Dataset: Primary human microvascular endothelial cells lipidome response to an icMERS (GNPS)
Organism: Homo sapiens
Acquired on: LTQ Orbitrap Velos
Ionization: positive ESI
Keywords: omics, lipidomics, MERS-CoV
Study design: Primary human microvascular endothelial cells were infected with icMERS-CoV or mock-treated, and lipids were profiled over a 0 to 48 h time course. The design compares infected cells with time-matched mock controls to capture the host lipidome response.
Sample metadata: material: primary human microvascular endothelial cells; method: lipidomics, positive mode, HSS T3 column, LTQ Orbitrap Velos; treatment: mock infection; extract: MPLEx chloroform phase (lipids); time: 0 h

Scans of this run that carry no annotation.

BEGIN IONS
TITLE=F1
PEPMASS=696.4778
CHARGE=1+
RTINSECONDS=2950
648.4250 28
640.3837 59
623.3840 17
592.3633 40
584.3207 100
583.3154 18
567.3230 20
536.2994 39
528.2584 84
527.2544 30
511.2614 15
510.2478 12
480.2399 14
472.1951 14
471.1895 14
420.2369 16
419.2346 15
364.1746 32
363.1711 32
222.1566 12
221.1534 22
184.0734 12
END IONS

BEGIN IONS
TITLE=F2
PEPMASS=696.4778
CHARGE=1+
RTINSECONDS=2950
679.4620 100
648.5100 29
640.4280 31
639.4178 4
633.4680 3
584.3725 4
END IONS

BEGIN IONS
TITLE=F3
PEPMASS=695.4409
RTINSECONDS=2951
695.4427 26
647.4211 20
639.3798 83
592.3659 4
591.3594 29
583.3175 100
555.3215 6
536.3030 4
535.2964 20
527.2546 59
509.2433 10
475.2962 7
474.2879 4
471.1914 10
459.2659 4
419.2338 31
363.1712 42
221.1533 24
193.1579 4
186.0774 15
185.0767 17
184.0731 54
END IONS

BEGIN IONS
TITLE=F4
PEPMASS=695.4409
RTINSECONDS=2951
677.5375 7
647.5058 78
639.4512 100
621.5239 6
583.4001 14
565.4002 3
475.3207 8
419.2492 7
END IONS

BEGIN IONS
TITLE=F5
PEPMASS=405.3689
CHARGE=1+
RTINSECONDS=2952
387.3655 8
294.2174 4
293.2446 100
END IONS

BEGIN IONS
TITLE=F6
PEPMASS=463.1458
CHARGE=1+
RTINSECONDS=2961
455.4804 17
428.8950 21
385.0743 16
361.7807 18
360.0295 57
356.0752 15
351.3218 51
345.8115 15
342.0189 100
341.0163 30
321.0601 13
250.9661 19
237.9914 18
181.0913 14
149.0229 31
141.0809 17
109.1016 19
90.0992 15
END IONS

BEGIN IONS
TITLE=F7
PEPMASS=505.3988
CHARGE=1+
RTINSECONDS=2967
496.9288 6
488.5543 12
487.4901 100
486.6917 4
477.6921 4
469.4892 9
459.5524 10
449.3354 67
448.4352 14
431.5311 5
393.3209 7
392.4449 3
379.3686 3
375.3490 5
363.2486 3
296.2951 6
265.0513 3
239.1555 5
221.1775 3
178.9958 5
137.0913 3
END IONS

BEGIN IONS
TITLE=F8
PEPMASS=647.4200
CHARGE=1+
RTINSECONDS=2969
629.6775 4
591.4294 100
536.3646 3
535.3265 24
480.2594 3
479.2848 17
423.2267 4
END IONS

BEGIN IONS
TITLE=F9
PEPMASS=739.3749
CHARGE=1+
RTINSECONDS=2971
722.4513 100
721.7591 21
648.5170 4
598.6555 19
END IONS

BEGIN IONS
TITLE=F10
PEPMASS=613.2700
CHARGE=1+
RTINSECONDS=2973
596.8351 4
595.9755 100
594.5989 39
557.3940 11
556.5446 3
482.5568 7
452.3991 5
340.0009 15
327.3597 8
239.2388 25
END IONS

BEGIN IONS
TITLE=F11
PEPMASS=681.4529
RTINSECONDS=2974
663.4432 18
607.3804 76
606.3779 16
553.3346 5
551.3178 100
550.3152 45
549.3118 7
513.2657 4
512.2639 3
497.2710 10
496.2680 8
495.2562 30
494.2530 21
493.2496 5
END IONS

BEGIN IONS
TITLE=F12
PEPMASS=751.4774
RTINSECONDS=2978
647.4207 73
185.0767 12
184.0730 100
END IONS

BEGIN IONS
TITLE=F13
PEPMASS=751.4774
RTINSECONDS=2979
705.4725 100
647.4560 21
184.0630 18
END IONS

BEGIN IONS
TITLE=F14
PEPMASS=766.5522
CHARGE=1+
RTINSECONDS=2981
749.6293 45
748.7338 22
720.6040 8
708.7383 6
707.6574 4
707.0232 4
679.4650 85
668.6727 4
647.5671 11
625.5770 100
623.3558 3
581.6301 30
580.7189 8
579.5863 5
474.4544 4
375.2847 6
184.0554 11
END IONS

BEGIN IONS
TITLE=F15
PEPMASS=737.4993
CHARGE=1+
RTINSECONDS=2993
720.5911 22
719.4723 34
707.4513 7
702.6516 5
691.5108 6
681.5113 6
679.5810 50
678.7938 28
673.7473 4
625.6777 4
623.4525 4
621.4525 4
605.3770 5
596.5432 10
554.6949 4
552.5942 100
551.6551 18
527.5222 5
483.6505 7
482.4254 14
184.9813 5
184.0168 48
END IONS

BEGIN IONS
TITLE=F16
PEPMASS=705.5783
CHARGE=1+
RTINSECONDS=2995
186.0774 10
185.0767 26
184.0732 100
124.9996 8
END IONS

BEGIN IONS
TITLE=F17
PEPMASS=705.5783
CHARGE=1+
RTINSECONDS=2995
687.5684 13
686.6187 5
186.0443 9
185.0329 27
184.0628 100
END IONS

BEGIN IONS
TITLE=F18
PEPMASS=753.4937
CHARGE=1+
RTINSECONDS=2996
694.4506 5
693.4553 3
670.6774 4
649.4274 36
648.4227 7
647.4136 3
570.4586 14
569.4510 10
548.4763 7
547.4792 5
465.3545 3
186.0761 3
185.0762 12
184.0732 100
159.8014 3
146.9816 28
END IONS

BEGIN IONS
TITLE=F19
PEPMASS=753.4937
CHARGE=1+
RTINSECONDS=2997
735.8007 16
707.4880 62
706.3036 19
695.5113 16
694.5128 78
693.5411 100
680.5901 7
649.4996 16
648.4200 6
647.4666 6
612.6212 6
570.5070 13
569.4873 14
392.3040 3
379.3721 4
361.6671 3
185.0285 4
184.0574 33
END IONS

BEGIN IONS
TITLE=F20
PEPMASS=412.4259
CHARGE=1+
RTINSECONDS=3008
395.3563 11
394.4347 100
393.7604 5
384.4016 4
377.4589 3
352.4131 3
338.3857 11
301.3044 8
300.3187 46
282.3525 8
END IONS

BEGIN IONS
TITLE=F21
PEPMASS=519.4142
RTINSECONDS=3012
502.5075 5
501.5033 100
483.4975 9
473.5223 5
463.2517 15
461.4832 4
459.5374 3
445.4868 4
435.3911 3
432.3999 4
393.3242 4
377.4050 4
309.2568 3
165.1365 3
END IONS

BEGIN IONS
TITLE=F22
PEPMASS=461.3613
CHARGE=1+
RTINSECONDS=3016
443.5033 9
321.1967 32
307.2513 34
303.1805 100
301.9644 3
289.1460 96
195.0945 6
167.0784 3
155.1130 71
149.0395 15
141.1446 75
113.0945 9
99.1132 41
85.1027 36
END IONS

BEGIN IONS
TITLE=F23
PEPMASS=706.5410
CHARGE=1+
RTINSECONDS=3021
689.4434 4
354.4085 24
186.0428 5
185.0549 17
184.0171 100
END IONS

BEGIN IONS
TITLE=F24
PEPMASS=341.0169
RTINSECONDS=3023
326.1104 45
325.0819 100
323.3932 26
311.3250 4
285.2972 27
281.2863 4
267.3085 14
195.2126 4
149.1125 6
123.1546 9
111.1280 11
END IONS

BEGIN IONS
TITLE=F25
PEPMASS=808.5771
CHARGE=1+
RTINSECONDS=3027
762.6587 7
666.5195 7
650.5007 14
649.5546 5
623.7154 3
621.5150 14
606.4572 4
537.3557 7
186.0302 7
185.1083 22
184.0274 100
END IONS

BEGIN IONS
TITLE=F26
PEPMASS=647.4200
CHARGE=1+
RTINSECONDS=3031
647.4214 100
591.3594 42
535.2966 30
479.2341 6
END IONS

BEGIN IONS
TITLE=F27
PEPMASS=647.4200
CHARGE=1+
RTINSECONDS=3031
591.3996 100
535.3350 13
479.2749 3
END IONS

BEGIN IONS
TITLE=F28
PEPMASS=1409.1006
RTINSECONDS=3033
889.7180 100
888.9806 27
887.7915 18
886.7015 8
720.6230 8
717.6956 4
706.6124 86
705.7274 21
704.6609 25
703.6562 78
685.6478 3
END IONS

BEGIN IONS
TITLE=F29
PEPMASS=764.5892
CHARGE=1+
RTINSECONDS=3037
706.5532 73
623.4880 50
579.5500 100
578.6064 9
577.5684 5
184.0241 14
END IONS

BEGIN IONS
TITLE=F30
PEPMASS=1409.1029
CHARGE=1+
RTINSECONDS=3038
891.7041 30
890.7305 100
889.7203 75
887.8713 4
721.6665 7
720.7422 6
718.6830 5
717.7252 3
708.6246 18
707.6438 73
706.6967 63
705.7808 20
704.7185 58
703.7096 49
END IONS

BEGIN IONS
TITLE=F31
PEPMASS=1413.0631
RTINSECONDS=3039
892.7588 3
891.7561 4
890.7341 5
889.7648 6
721.6316 6
720.6564 14
708.6198 3
707.6151 39
706.6605 100
END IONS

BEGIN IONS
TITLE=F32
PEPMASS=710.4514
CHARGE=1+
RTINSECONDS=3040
187.0809 10
186.0774 48
185.0767 44
184.0731 100
124.9996 9
END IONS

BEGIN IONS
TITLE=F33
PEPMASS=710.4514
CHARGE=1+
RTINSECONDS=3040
692.6584 4
654.4230 5
647.4752 100
187.0971 6
186.0376 24
185.0532 28
184.0903 59
END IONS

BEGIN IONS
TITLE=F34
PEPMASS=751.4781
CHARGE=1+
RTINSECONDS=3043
705.4429 100
647.4521 22
184.0382 11
END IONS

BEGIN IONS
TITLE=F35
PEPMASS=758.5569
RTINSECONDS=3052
186.1114 11
185.0140 32
184.0450 100
END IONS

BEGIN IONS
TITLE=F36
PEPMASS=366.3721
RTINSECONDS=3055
349.3788 26
348.3067 51
339.3982 7
331.3253 8
330.3063 11
322.3889 8
321.3523 6
311.3039 6
310.3495 100
296.2816 70
282.3229 75
254.2567 83
240.2958 65
226.1414 30
212.2351 34
184.1810 13
170.2178 10
169.1871 6
128.1583 4
125.1693 10
123.0700 5
97.0684 13
END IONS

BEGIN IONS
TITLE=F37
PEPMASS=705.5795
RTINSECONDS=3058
186.0773 11
185.0766 28
184.0730 100
END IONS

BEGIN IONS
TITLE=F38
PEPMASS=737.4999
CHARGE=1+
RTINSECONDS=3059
729.2443 5
679.4319 4
661.4365 17
607.9664 5
605.3752 23
553.9443 5
552.5092 10
525.8405 5
471.5246 4
351.7912 6
186.0765 6
185.0767 15
184.0732 100
119.9451 3
101.8510 3
95.8587 4
END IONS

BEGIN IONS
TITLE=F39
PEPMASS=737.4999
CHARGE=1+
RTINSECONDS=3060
720.6160 4
719.6986 8
719.0450 4
707.9404 5
702.7865 3
681.6581 6
680.9023 4
679.4814 100
677.5240 4
639.5850 5
635.8171 4
552.5563 100
551.6339 11
483.4323 6
184.1542 24
END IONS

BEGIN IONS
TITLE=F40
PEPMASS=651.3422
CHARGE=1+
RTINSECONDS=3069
634.3119 100
632.9795 9
595.4149 34
594.5585 12
341.3290 5
322.0305 40
295.2529 75
277.2996 8
END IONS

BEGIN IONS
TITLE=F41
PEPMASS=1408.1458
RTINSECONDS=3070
888.6753 31
887.6849 68
886.6763 45
718.6489 4
717.6116 4
705.5621 32
704.5793 100
703.5886 74
END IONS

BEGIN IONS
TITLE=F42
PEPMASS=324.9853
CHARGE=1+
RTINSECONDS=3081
307.1954 100
306.2285 12
293.2472 14
289.2821 33
280.2859 4
279.2831 17
269.1614 6
268.2907 6
267.3347 15
265.1991 9
246.1155 7
237.2166 5
227.1908 5
211.1261 10
209.2292 7
195.2415 4
193.2398 5
165.0341 5
137.1478 13
135.1510 6
123.1436 9
111.1169 5
END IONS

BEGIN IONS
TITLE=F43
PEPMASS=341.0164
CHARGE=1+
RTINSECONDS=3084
327.1923 4
326.1039 44
324.9768 100
323.2687 7
322.3840 3
285.2910 39
267.2837 22
265.1425 8
247.2918 3
167.2135 4
123.1199 14
111.1005 8
95.0708 20
END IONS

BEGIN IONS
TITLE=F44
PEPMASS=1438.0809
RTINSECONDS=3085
1379.1780 5
917.7699 12
916.7764 14
915.7594 12
889.7344 5
746.6878 15
734.6608 7
733.6604 13
732.6873 100
731.9170 11
730.7131 4
720.6780 13
707.6356 6
706.6666 91
705.9605 11
704.7219 8
703.7510 4
END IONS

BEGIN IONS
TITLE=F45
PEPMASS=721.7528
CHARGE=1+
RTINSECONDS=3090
665.4328 4
386.2756 7
385.2757 4
368.3876 8
198.0883 18
186.0772 9
185.0763 16
184.0730 100
END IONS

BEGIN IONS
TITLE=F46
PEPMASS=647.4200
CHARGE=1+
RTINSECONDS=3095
647.4219 66
591.3596 100
535.2968 74
479.2342 12
END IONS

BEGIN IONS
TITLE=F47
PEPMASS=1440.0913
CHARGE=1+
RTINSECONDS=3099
1381.0676 4
1380.0844 6
916.7017 6
915.6765 4
890.6619 5
889.6305 4
748.6051 4
747.6265 15
746.6279 11
734.5107 23
733.5717 100
732.6729 82
721.6150 12
720.6308 10
708.5366 19
707.5918 88
706.6859 83
END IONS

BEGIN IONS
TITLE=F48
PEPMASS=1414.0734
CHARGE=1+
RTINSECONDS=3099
185.0766 12
184.0732 100
124.9997 13
98.9839 5
END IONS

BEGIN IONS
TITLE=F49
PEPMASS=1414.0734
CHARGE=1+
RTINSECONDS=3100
1354.0338 3
890.7129 7
889.6791 5
722.6381 3
721.6544 14
720.6613 12
708.5514 19
707.6116 100
706.7495 85
END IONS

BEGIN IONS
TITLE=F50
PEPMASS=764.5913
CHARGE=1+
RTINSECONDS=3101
706.6510 38
623.5961 100
579.5992 39
578.6749 4
184.0619 16
END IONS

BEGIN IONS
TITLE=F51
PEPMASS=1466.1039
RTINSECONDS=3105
1407.1848 4
917.6339 5
916.6824 6
748.5990 8
747.6005 14
746.6042 7
734.5574 52
733.5913 100
732.6275 59
END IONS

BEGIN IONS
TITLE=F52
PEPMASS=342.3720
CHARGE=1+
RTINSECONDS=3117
325.3840 100
324.3901 25
END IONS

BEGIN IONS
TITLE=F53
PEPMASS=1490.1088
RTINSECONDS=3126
1431.0352 6
941.6841 5
915.6227 6
772.6302 14
758.5971 100
757.6079 11
756.6125 5
746.5830 13
734.6276 5
733.5601 9
732.5687 91
END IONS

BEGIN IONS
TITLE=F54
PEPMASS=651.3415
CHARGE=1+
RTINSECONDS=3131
634.3336 100
633.6171 23
632.3845 6
595.3843 11
321.9983 36
295.2718 77
END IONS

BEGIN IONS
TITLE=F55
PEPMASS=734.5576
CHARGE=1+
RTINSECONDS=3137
186.0678 10
185.0474 28
184.0960 100
END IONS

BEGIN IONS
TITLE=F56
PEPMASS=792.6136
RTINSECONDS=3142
734.6547 18
733.6489 5
651.6274 11
607.6335 100
606.7108 21
605.6315 14
184.0602 15
END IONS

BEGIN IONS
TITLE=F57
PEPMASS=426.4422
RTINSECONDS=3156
408.4191 100
396.4201 8
370.4040 34
300.3257 6
270.3161 3
97.1009 3
END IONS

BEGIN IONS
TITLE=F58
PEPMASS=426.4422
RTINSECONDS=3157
409.4128 11
408.4489 100
398.4028 5
370.4012 36
END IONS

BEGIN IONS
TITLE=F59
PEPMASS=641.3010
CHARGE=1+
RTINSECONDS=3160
624.3385 100
623.7156 21
622.9534 6
622.1533 3
585.5069 5
340.0029 31
267.2457 68
END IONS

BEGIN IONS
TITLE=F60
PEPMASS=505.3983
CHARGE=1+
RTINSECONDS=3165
488.5742 6
487.4508 100
477.2691 5
469.4922 8
459.3824 11
450.4097 5
449.3654 29
447.4931 8
445.4738 4
431.3596 4
379.3808 3
193.2289 3
179.2256 5
137.1541 5
123.1163 3
END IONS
